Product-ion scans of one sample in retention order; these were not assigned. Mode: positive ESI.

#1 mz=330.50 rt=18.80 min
75.0254 999
76.0257 89
77.0214 38
117.0718 294
118.0721 31
242.2251 50
286.2179 207
287.2210 44
328.2690 81

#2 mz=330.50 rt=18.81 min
75.0253 999
76.0268 81
77.0214 70
117.0626 48
117.0733 264
242.2252 46
286.2133 259
287.2188 70
326.3756 35
328.2513 46
328.2692 92

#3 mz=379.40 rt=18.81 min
67.0524 102
69.0678 204
73.0471 333
75.0253 119
83.0843 170
89.0573 119
97.0979 187
101.0556 102
117.0718 102
133.0897 119
135.1184 102
149.0216 272
267.0053 255
267.9927 102
281.0536 102
303.3110 153
321.3091 189
328.2615 102
338.3377 999
339.3452 260
355.0720 170

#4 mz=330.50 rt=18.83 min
75.0243 999
76.0258 69
77.0191 39
77.0265 39
117.0613 49
117.0690 131
118.0738 39
242.2255 69
286.2111 139
286.2206 207
287.2190 88
328.2592 59
328.2694 88

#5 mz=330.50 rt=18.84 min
75.0255 999
76.0257 64
77.0240 78
117.0719 221
242.2296 52
286.2203 220
287.2211 64
288.2140 39
328.2589 52
328.2716 78

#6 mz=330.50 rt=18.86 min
75.0255 999
76.0270 73
77.0215 61
117.0719 427
118.0752 73
242.2298 146
243.2341 49
286.2181 473
287.2165 109
311.2081 37
326.3656 37
328.2693 109

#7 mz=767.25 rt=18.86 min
223.0602 337
281.0562 619
282.0549 198
338.0551 183
340.0446 183
341.0207 407
355.0641 853
356.0642 389
356.0749 422
357.0737 244
371.0954 999
372.1014 418
373.1061 275
429.0962 429
445.1175 577
445.1294 346
446.1269 183
503.0978 262

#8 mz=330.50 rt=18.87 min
75.0256 999
76.0271 70
77.0241 48
117.0720 130
242.2343 34
286.2182 174
287.2190 51
328.2668 63

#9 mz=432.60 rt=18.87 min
71.0848 550
71.0907 122
72.0885 40
85.1011 504
86.1047 51
87.0418 51
89.0575 51
89.0628 57
99.1184 117
133.0883 51
141.1628 121
147.1064 30
149.0236 999
150.0240 96
150.0326 73
239.1487 40
289.1729 45
338.3457 91
341.2708 45

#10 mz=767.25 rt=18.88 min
223.0624 245
281.0491 484
281.0586 429
297.0818 221
336.0508 258
338.0526 331
340.0472 354
341.0129 384
343.0085 220
355.0722 787
356.0776 370
371.0981 999
372.1042 385
373.0980 339
393.0397 221
429.0875 504
444.0498 291
445.1235 430
446.0554 318
446.0733 202

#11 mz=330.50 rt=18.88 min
75.0254 999
76.0281 60
77.0239 36
117.0749 157
242.2318 45
286.2203 181
287.2163 42
287.2307 42
326.3832 36
328.2589 67

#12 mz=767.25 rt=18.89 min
223.0579 274
281.0488 440
282.0547 159
283.0505 170
297.0839 199
338.0497 161
341.0179 313
355.0692 721
356.0666 302
357.0708 295
371.1033 999
372.1012 391
373.0895 215
429.0872 343
430.0812 181
445.1172 364
446.1207 238
503.1039 235

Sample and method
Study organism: Water
Sample: material: drinking water passive sampler extract; method: in-house method, reversed-phase LC-HRMS
Accession: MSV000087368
